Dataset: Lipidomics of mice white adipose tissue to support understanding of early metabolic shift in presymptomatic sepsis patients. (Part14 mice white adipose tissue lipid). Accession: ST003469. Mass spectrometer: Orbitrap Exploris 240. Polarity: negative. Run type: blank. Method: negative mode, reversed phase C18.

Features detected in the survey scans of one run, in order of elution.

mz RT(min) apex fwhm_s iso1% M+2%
431.045 1.01 5.4e4 4 - -
492.831 1.01 3.2e4 26 - -
784.765 1.01 2.8e4 9 - -
622.789 1.01 2.7e4 7 - -
359.871 1.01 2.4e4 8 - -
233.914 1.01 2.4e4 7 - -
315.075 1.02 3.8e4 11 - -
405.863 1.02 2.5e4 7 - -
250.847 1.02 2.3e4 7 - -
378.858 1.03 5.6e4 62 - -
244.895 1.03 3.2e4 34 - -
391.872 1.03 2.4e4 10 - -
271.228 1.04 2.4e4 8 - -
308.935 1.05 3.3e4 96 - -
289.885 1.05 3.1e4 8 - -
592.777 1.05 2.4e4 9 - -
509.967 1.06 4.8e4 5 - -
328.880 1.06 3.8e4 38 - -
227.493 1.06 3.8e4 34 - -
638.771 1.06 3.5e4 11 - -
437.814 1.06 3.1e4 142 - -
371.840 1.06 3.1e4 13 - -
229.881 1.06 3.0e4 7 - -
818.066 1.06 2.5e4 7 - -
547.073 1.08 5.5e4 4 - -
582.004 1.08 5.3e4 3 - -
549.936 1.08 5.3e4 3 - -
589.978 1.08 5.0e4 3 - -
211.949 1.08 4.7e4 9 - -
600.007 1.08 4.6e4 4 - -
497.910 1.08 4.4e4 3 - -
573.970 1.08 4.1e4 3 - -
212.911 1.08 3.5e4 13 - -
716.778 1.08 3.4e4 23 - -
337.205 1.08 3.3e4 8 - -
253.960 1.08 2.9e4 6 - -
650.790 1.08 2.9e4 16 - -
637.761 1.08 2.8e4 15 - -
306.909 1.08 2.6e4 17 - -
544.997 1.09 5.5e4 5 - -
571.054 1.09 5.1e4 3 - -
508.816 1.09 4.3e4 11 - -
687.773 1.09 4.0e4 24 - -
499.907 1.09 3.5e4 7 - -
373.045 1.09 2.9e4 11 - -
706.757 1.09 2.7e4 27 - -
588.819 1.10 4.1e4 10 - -
616.839 1.10 3.7e4 13 - -
368.889 1.10 2.9e4 16 - -
361.889 1.10 2.3e4 30 - -
394.891 1.11 2.7e4 17 - -
578.086 1.12 2.8e4 11 - -
328.753 1.13 3.4e4 9 - -
373.953 1.15 2.5e4 5 - -
306.938 1.16 4.5e4 30 - -
324.942 1.16 2.6e4 28 - -
301.863 1.16 2.6e4 13 - -
680.756 1.17 2.8e4 5 - -
250.145 1.19 5.5e4 4 - -
324.757 1.19 3.9e4 6 - -
628.806 1.20 2.4e4 5 - -
590.043 1.21 4.6e4 3 - -
561.090 1.21 3.0e4 3 - -
458.861 1.21 2.9e4 6 - -
762.774 1.21 2.8e4 19 - -
456.132 1.22 2.9e4 17 - -
281.950 1.23 2.7e4 36 - -
213.872 1.24 2.8e4 9 - -
507.801 1.24 2.7e4 14 - -
247.840 1.24 2.5e4 27 - -
272.959 1.25 3.2e4 33 - -
799.141 1.25 3.0e4 13 - -
293.884 1.25 2.5e4 17 - -
299.905 1.25 2.5e4 13 - -
336.930 1.26 2.4e4 17 - -
1026.254 1.27 2.6e4 9 - -
207.919 1.30 2.3e4 15 - -
299.259 1.31 3.1e4 6 - -
661.997 1.31 2.4e4 3 - -
576.802 1.32 3.6e4 25 - -
505.137 1.32 3.3e4 20 - -
638.762 1.32 2.9e4 5 - -
603.810 1.32 2.8e4 15 - -
680.756 1.32 2.7e4 9 - -
650.791 1.34 2.5e4 3 - -
306.909 1.34 2.5e4 5 - -
522.992 1.35 3.4e4 5 - -
233.915 1.35 2.7e4 17 - -
285.853 1.36 4.1e4 30 - -
573.926 1.39 3.6e4 5 - -
447.064 1.39 3.6e4 4 - -
223.899 1.39 2.9e4 15 - -
276.896 1.39 2.5e4 26 - -
241.883 1.39 2.4e4 29 - -
214.783 1.40 2.8e4 33 - -
590.834 1.40 2.7e4 11 - -
342.051 1.41 5.2e4 19 - -
771.334 1.41 4.3e4 4 - -
718.311 1.41 3.8e4 5 - -
745.138 1.41 3.5e4 33 - -
563.362 1.41 3.2e4 4 - -
216.781 1.41 3.0e4 27 - -
625.352 1.41 2.7e4 5 - -
519.850 1.41 2.5e4 24 - -
619.016 1.42 5.1e4 3 - -
621.092 1.42 5.1e4 3 - -
583.984 1.42 4.2e4 4 - -
513.368 1.42 4.2e4 4 - -
954.234 1.42 4.2e4 13 - -
280.941 1.42 3.9e4 20 - -
604.044 1.42 3.8e4 4 - -
326.755 1.42 3.5e4 9 - -
227.492 1.42 3.3e4 18 - -
610.984 1.42 3.2e4 3 - -
342.825 1.42 2.6e4 13 - -
424.843 1.42 2.6e4 22 - -
498.848 1.42 2.5e4 20 - -
564.829 1.43 5.0e4 93 - -
656.024 1.43 3.1e4 5 - -
328.753 1.43 2.8e4 19 - -
588.820 1.43 2.8e4 21 - -
306.919 1.43 2.7e4 9 - -
246.965 1.44 4.3e4 33 - -
318.852 1.44 3.5e4 18 - -
725.122 1.44 3.4e4 30 - -
680.414 1.45 4.3e4 5 - -
247.840 1.45 2.6e4 17 - -
656.160 1.48 2.7e4 17 - -
612.769 1.49 3.0e4 10 - -
806.196 1.49 2.8e4 21 - -
269.212 1.49 2.3e4 9 - -
687.774 1.51 4.4e4 12 - -
507.801 1.51 3.1e4 10 - -
336.930 1.52 2.3e4 11 - -
603.809 1.53 3.2e4 21 - -
635.109 1.53 3.0e4 4 - -
220.986 1.53 2.6e4 41 - -
440.909 1.53 2.5e4 12 - -
535.822 1.53 2.4e4 14 - -
654.034 1.54 4.6e4 4 - -
278.908 1.54 3.2e4 13 - -
638.773 1.54 2.9e4 9 - -
250.847 1.54 2.8e4 51 - -
664.063 1.54 2.6e4 4 - -
465.247 1.54 2.6e4 66 - -
656.032 1.54 2.5e4 4 - -
248.849 1.55 4.3e4 9 - -
698.287 1.56 4.7e4 4 - -
324.757 1.56 3.1e4 10 - -
273.918 1.56 2.9e4 25 - -
671.268 1.56 2.6e4 5 - -
493.112 1.56 2.5e4 13 - -
510.802 1.56 2.4e4 7 - -
744.046 1.56 2.3e4 4 - -
710.050 1.59 3.2e4 7 - -
212.947 1.60 3.9e4 13 - -
595.121 1.60 3.4e4 65 - -
703.748 1.61 2.5e4 5 - -
272.959 1.61 2.4e4 30 - -
257.914 1.61 2.3e4 4 - -
560.819 1.63 3.7e4 18 - -
385.892 1.63 2.9e4 37 - -
700.021 1.64 5.3e4 8 - -
702.019 1.64 4.4e4 5 - -
681.096 1.65 5.3e4 8 50 -
701.022 1.65 4.5e4 5 - -
304.870 1.65 2.4e4 14 - -
451.862 1.66 2.4e4 7 - -
573.789 1.67 2.6e4 17 - -
271.228 1.68 3.9e4 5 - -
232.859 1.68 2.6e4 17 - -
276.897 1.68 2.4e4 7 - -
706.758 1.70 3.0e4 69 - -
734.018 1.71 2.5e4 9 - -
637.051 1.72 2.3e4 7 - -
655.977 1.73 2.5e4 4 - -
518.832 1.74 5.2e4 87 - -
295.043 1.74 4.4e4 143 - -
284.950 1.74 3.3e4 24 - -
458.861 1.74 3.2e4 45 - -
443.830 1.74 2.3e4 8 - -
324.882 1.75 2.8e4 8 - -
672.026 1.77 2.8e4 5 - -
818.066 1.77 2.6e4 7 - -
744.048 1.77 2.3e4 10 - -
424.843 1.79 2.7e4 25 - -
473.074 1.80 5.5e4 4 - -
491.998 1.80 3.6e4 4 - -
371.840 1.80 2.3e4 6 - -
483.966 1.80 2.3e4 3 - -
648.790 1.81 3.5e4 21 - -
379.936 1.81 2.9e4 52 - -
481.969 1.81 2.8e4 3 - -
420.068 1.81 2.7e4 13 - -
298.156 1.81 2.4e4 15 - -
324.757 1.83 2.5e4 11 - -
429.048 1.85 2.5e4 11 - -
275.879 1.90 2.7e4 11 - -
362.934 1.90 2.4e4 5 - -
384.161 1.90 2.3e4 10 - -
453.859 1.91 2.4e4 61 - -
203.978 1.92 4.9e4 86 - -
344.885 1.92 2.7e4 31 - -
300.902 1.92 2.4e4 31 - -
722.795 1.97 2.4e4 23 - -
451.862 1.97 2.3e4 11 - -
257.956 1.99 3.3e4 12 - -
749.744 1.99 2.4e4 17 - -
361.889 2.00 3.1e4 17 - -
655.977 2.00 2.9e4 3 - -
581.141 2.00 2.9e4 6 - -
326.904 2.00 2.8e4 27 - -
488.829 2.00 2.6e4 27 - -
658.004 2.01 5.2e4 4 - -
668.033 2.01 3.9e4 5 - -
312.856 2.01 3.3e4 29 - -
774.744 2.01 2.5e4 16 - -
656.160 2.01 2.3e4 6 - -
683.006 2.02 4.3e4 5 67 -
598.007 2.02 3.6e4 4 - -
695.110 2.02 2.8e4 5 - -
207.919 2.02 2.7e4 79 - -
625.803 2.03 3.0e4 90 - -
634.761 2.03 2.6e4 25 - -
738.016 2.03 2.6e4 3 - -
592.776 2.03 2.5e4 10 - -
281.950 2.03 2.4e4 23 - -
258.916 2.03 2.4e4 37 - -
612.769 2.04 3.1e4 4 - -
728.053 2.05 3.7e4 9 - -
644.788 2.05 3.4e4 53 - -
464.163 2.05 2.6e4 3 - -
381.859 2.05 2.5e4 5 - -
219.838 2.05 2.3e4 11 - -
326.755 2.06 2.9e4 29 - -
213.873 2.06 2.7e4 17 - -
254.924 2.08 2.6e4 7 - -
628.807 2.11 2.5e4 15 - -
466.161 2.13 2.9e4 15 - -
368.889 2.13 2.7e4 17 - -
258.952 2.14 3.2e4 35 - -
492.831 2.14 3.1e4 11 - -
498.847 2.14 2.5e4 11 - -
566.774 2.15 2.5e4 13 - -
229.882 2.15 2.3e4 22 - -
458.129 2.16 3.9e4 5 - -
495.109 2.16 3.6e4 28 - -
515.114 2.16 2.9e4 3 - -
272.959 2.16 2.5e4 45 - -
464.163 2.17 3.4e4 3 - -
324.882 2.17 2.6e4 26 - -
548.852 2.17 2.4e4 20 - -
201.822 2.18 2.8e4 7 - -
488.829 2.19 2.3e4 18 - -
447.972 2.22 2.4e4 15 - -
232.859 2.23 3.0e4 7 - -
273.881 2.23 2.4e4 68 - -
220.986 2.23 2.4e4 16 - -
680.757 2.24 3.5e4 53 - -
258.960 2.24 2.4e4 10 - -
216.781 2.24 2.4e4 25 - -
346.881 2.25 2.6e4 7 - -
523.171 2.26 3.0e4 3 - -
379.936 2.26 2.4e4 37 - -
576.802 2.27 4.1e4 11 - -
460.875 2.27 3.0e4 45 - -
309.174 2.27 2.5e4 42 - -
511.962 2.27 2.3e4 5 - -
279.857 2.29 4.5e4 11 - -
247.840 2.29 3.4e4 19 - -
389.891 2.29 2.5e4 63 - -
755.760 2.29 2.4e4 9 - -
278.828 2.31 3.3e4 11 - -
479.799 2.31 2.8e4 5 - -
519.850 2.31 2.4e4 7 - -
306.909 2.31 2.4e4 11 - -
638.771 2.33 2.9e4 17 - -
463.113 2.34 2.6e4 9 - -
276.896 2.34 2.5e4 52 - -
258.916 2.35 2.6e4 56 - -
585.981 2.36 4.5e4 11 51 -
774.040 2.36 3.7e4 5 59 -
300.902 2.36 2.9e4 37 - -
578.086 2.37 2.7e4 11 - -
506.133 2.37 2.6e4 14 - -
625.984 2.38 4.9e4 7 46 68
615.955 2.39 5.5e4 7 63 80
507.121 2.39 3.8e4 15 45 -
447.972 2.41 2.5e4 21 - -
275.879 2.43 2.5e4 15 - -
560.819 2.44 3.0e4 45 - -
644.851 2.45 2.8e4 21 - -
492.831 2.46 2.9e4 34 - -
749.744 2.46 2.5e4 22 - -
299.259 2.47 2.7e4 9 - -
681.757 2.48 2.7e4 9 - -
368.889 2.48 2.4e4 14 - -
318.852 2.51 2.5e4 20 - -
220.986 2.51 2.4e4 25 - -
250.847 2.54 2.9e4 14 - -
294.954 2.56 2.5e4 29 - -
744.047 2.58 2.6e4 10 - -
566.774 2.59 2.6e4 21 - -
298.156 2.61 2.7e4 24 - -
784.766 2.61 2.7e4 7 - -
457.879 2.61 2.5e4 19 - -
275.879 2.62 2.6e4 30 - -
686.775 2.63 2.5e4 5 - -
371.840 2.64 2.6e4 22 - -
361.890 2.65 3.0e4 7 - -
466.161 2.65 2.7e4 13 - -
612.769 2.65 2.6e4 15 - -
498.848 2.67 3.1e4 12 - -
437.848 2.67 2.6e4 11 - -
318.852 2.69 2.7e4 6 - -
385.892 2.71 2.6e4 29 - -
257.955 2.72 3.8e4 21 - -
648.791 2.73 3.5e4 9 - -
706.760 2.73 2.7e4 9 - -
368.889 2.73 2.4e4 13 - -
326.904 2.76 2.9e4 35 - -
628.807 2.76 2.3e4 9 - -
748.745 2.76 2.3e4 6 - -
508.816 2.77 2.7e4 15 - -
616.840 2.77 2.5e4 5 - -
324.882 2.77 2.4e4 35 - -
304.940 2.78 2.8e4 31 - -
450.844 2.80 4.9e4 40 - -
214.783 2.80 2.3e4 21 - -
381.279 2.81 2.6e4 5 - -
703.747 2.82 2.6e4 9 - -
344.885 2.84 2.7e4 29 - -
634.761 2.84 2.7e4 25 - -
336.931 2.84 2.5e4 25 - -
588.820 2.85 3.1e4 45 - -
774.744 2.85 2.5e4 7 - -
319.889 2.86 3.7e4 42 - -
473.851 2.86 3.0e4 78 - -
343.910 2.86 2.7e4 47 - -
201.849 2.87 2.7e4 67 - -
324.942 2.87 2.5e4 34 - -
635.759 2.89 4.7e4 19 - -
307.856 2.89 4.5e4 17 - -
560.819 2.89 3.0e4 59 - -
495.109 2.89 2.4e4 25 - -
638.774 2.89 2.3e4 9 - -
221.850 2.89 2.3e4 6 - -
648.790 2.91 3.5e4 3 - -
784.766 2.91 2.6e4 9 - -
222.842 2.92 5.7e4 21 - -
794.029 2.92 3.6e4 6 - -
757.025 2.92 3.5e4 3 - -
768.792 2.92 3.4e4 15 - -
541.839 2.92 3.4e4 9 - -
812.034 2.92 3.4e4 5 - -
622.856 2.92 2.7e4 13 - -
457.879 2.92 2.6e4 15 - -
505.802 2.93 5.3e4 25 - -
759.024 2.93 3.6e4 3 - -
742.052 2.93 3.2e4 3 - -
201.822 2.93 2.7e4 6 - -
722.795 2.93 2.5e4 13 - -
217.850 2.94 5.6e4 18 - -
732.023 2.94 4.6e4 4 - -
588.820 2.94 3.4e4 6 - -
276.896 2.94 3.0e4 15 - -
793.109 2.94 2.6e4 3 - -
241.883 2.94 2.5e4 10 - -
203.889 2.94 2.5e4 8 - -
589.832 2.94 2.4e4 18 - -
204.980 2.94 2.4e4 5 - -
328.880 2.95 2.9e4 21 - -
293.884 2.98 2.8e4 29 - -
443.831 2.98 2.4e4 65 - -
389.891 2.99 3.0e4 71 - -
484.163 3.00 4.8e4 5 - -
518.142 3.00 4.3e4 3 - -
379.935 3.00 2.9e4 5 - -
385.892 3.00 2.9e4 11 - -
520.139 3.02 3.4e4 3 - -
281.854 3.03 3.3e4 4 - -
573.789 3.03 3.3e4 38 - -
410.898 3.03 2.4e4 35 - -
440.155 3.03 2.3e4 5 - -
476.086 3.04 4.2e4 5 - -
374.132 3.04 3.4e4 3 - -
467.190 3.04 3.2e4 5 - -
703.747 3.04 3.1e4 9 - -
578.086 3.04 2.5e4 6 - -
232.859 3.04 2.4e4 25 - -
634.761 3.05 3.0e4 33 - -
309.174 3.05 2.9e4 94 - -
706.759 3.05 2.5e4 13 - -
422.230 3.05 2.4e4 7 - -
216.781 3.06 2.5e4 7 - -
745.138 3.07 3.2e4 68 - -
603.810 3.09 2.7e4 10 - -
342.825 3.10 2.6e4 50 - -
298.156 3.10 2.4e4 26 - -
504.804 3.10 2.3e4 9 - -
